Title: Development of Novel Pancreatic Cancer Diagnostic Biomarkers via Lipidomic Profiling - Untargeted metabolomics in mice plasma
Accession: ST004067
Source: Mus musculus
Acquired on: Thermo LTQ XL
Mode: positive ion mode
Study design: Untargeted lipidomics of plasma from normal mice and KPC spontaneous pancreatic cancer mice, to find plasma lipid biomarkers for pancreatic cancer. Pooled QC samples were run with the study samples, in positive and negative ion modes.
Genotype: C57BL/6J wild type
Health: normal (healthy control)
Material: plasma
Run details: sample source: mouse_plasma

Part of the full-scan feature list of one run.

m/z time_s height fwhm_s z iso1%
461.354 504 6.8e5 14 - -
259.265 508 7.4e5 8 - -
286.309 511 4.0e7 62 1 19
647.456 520 1.2e6 11 1 46
508.543 525 6.2e6 11 - -
104.106 525 9.1e5 17 - -
509.546 526 2.3e6 11 - -
288.315 529 5.1e5 8 - -
259.281 531 8.6e5 35 - -
104.106 532 9.2e5 4 - -
259.202 538 1.2e6 32 - -
309.202 540 6.0e5 15 - -
463.445 543 1.6e7 11 1 27
104.106 549 1.0e6 3 - -
522.558 551 5.5e5 7 - -
813.681 552 8.1e5 11 - -
259.200 554 1.0e6 3 - -
104.106 562 8.0e5 12 - -
259.189 563 1.1e6 10 - -
536.574 569 6.5e5 10 - -
104.106 572 8.8e5 7 - -
259.201 574 1.3e6 5 - -
259.281 574 8.5e5 9 - -
272.293 574 5.2e5 13 - -
369.349 585 9.3e5 58 - -
259.189 586 1.4e6 8 - -
259.264 586 9.3e5 8 - -
104.106 587 7.9e5 11 - -
259.281 593 9.3e5 5 - -
259.201 600 1.2e6 13 - -
149.022 605 1.2e6 295 - -
536.574 606 4.2e6 15 1 37
601.546 607 8.3e5 8 - -
393.296 619 5.7e5 9 - -
259.189 622 1.3e6 2 - -
279.158 626 1.7e6 243 - -
104.106 626 7.7e5 6 - -
482.951 628 8.8e5 109 - -
259.201 630 1.3e6 13 - -
259.281 631 8.5e5 13 - -
258.278 634 5.2e6 154 - -
393.296 639 6.0e5 14 - -
259.200 641 1.2e6 8 - -
383.814 656 7.1e5 13 - -
115.014 671 5.5e5 9 - -
259.189 674 1.4e6 393 - -
461.354 674 1.0e6 108 - -
391.282 674 9.6e5 481 - -
369.350 706 1.2e6 32 - -
629.577 706 9.7e5 13 - -
719.571 706 6.9e5 22 - -
104.106 710 7.6e5 3 - -
209.051 718 1.2e6 548 - -
522.558 723 7.0e5 9 - -
282.174 739 4.6e5 7 - -
104.106 741 7.3e5 4 - -
282.174 744 5.1e5 4 - -
393.296 754 6.9e5 147 - -
282.174 755 5.0e5 2 - -
83.046 757 6.3e5 4 - -
879.737 775 5.7e5 19 - -
104.106 779 8.8e5 13 - -
282.174 779 5.4e5 38 - -
226.950 779 4.8e5 6 - -
369.349 811 4.8e6 30 1 27
695.571 811 3.2e6 30 1 46
533.524 812 5.8e6 15 1 34
83.046 844 6.9e5 3 - -
282.174 864 5.9e5 77 - -
171.098 870 7.1e5 384 - -
414.267 876 4.9e5 8 - -
83.046 884 5.6e5 2 - -
301.140 890 8.5e6 480 1 17
281.171 890 4.0e6 479 - -
413.264 890 2.2e6 232 - -
185.092 890 1.7e6 403 - -
83.046 895 6.2e5 9 - -
393.295 896 8.3e5 117 - -
414.267 896 5.2e5 25 - -
365.301 897 1.0e6 237 - -
83.046 919 5.4e5 4 - -
671.570 945 4.3e6 35 1 46
369.349 945 4.9e6 45 1 27
561.555 965 1.1e6 24 - -
143.045 974 1.3e6 414 - -
115.014 975 8.3e5 365 - -
157.083 976 1.7e6 496 - -
309.202 994 9.7e5 480 - -
393.296 994 8.1e5 99 - -
158.963 1003 5.0e5 11 - -
83.046 1007 5.8e5 6 - -
282.174 1015 6.0e5 55 - -
414.267 1015 4.8e5 21 - -
195.035 1036 7.2e5 24 - -
466.532 1043 4.8e5 6 - -
288.288 1043 4.4e5 3 - -
179.063 1047 3.7e5 5 - -
226.950 1054 3.7e6 13 - -
158.963 1054 2.5e6 13 - -
294.937 1054 6.3e5 13 - -
362.925 1054 6.3e5 11 - -
118.122 1054 5.0e5 15 - -
90.976 1054 1.3e6 13 - -
83.046 1054 1.1e6 11 - -
134.117 1054 5.4e5 15 - -
288.920 1059 4.5e5 3 - -
220.933 1060 5.5e5 5 - -
152.946 1062 6.3e5 16 - -
205.074 1065 6.4e6 11 1 7
177.042 1065 8.1e5 11 - -
274.974 1065 6.2e5 6 - -
163.027 1065 5.4e5 8 - -
116.985 1065 4.2e5 4 - -
145.016 1065 7.3e6 12 - -
189.096 1065 3.8e6 7 1 12
129.039 1065 1.1e6 7 - -
161.065 1066 9.7e5 7 - -
185.092 1073 3.4e5 32 - -
369.350 1087 3.3e5 20 - -
149.041 1095 3.6e5 10 - -
369.349 1097 2.3e5 3 - -
195.035 1097 3.4e5 124 - -
149.022 1098 4.3e5 36 - -
149.041 1106 4.0e5 9 - -
191.022 1109 2.6e5 4 - -
149.116 1111 2.7e5 4 - -
149.022 1116 5.0e5 3 - -
149.022 1127 5.0e5 6 - -
149.116 1140 2.6e5 5 - -
149.023 1151 6.0e5 3 - -
149.034 1158 5.6e5 24 - -
149.022 1161 6.1e5 9 - -
149.033 1165 5.5e5 4 - -
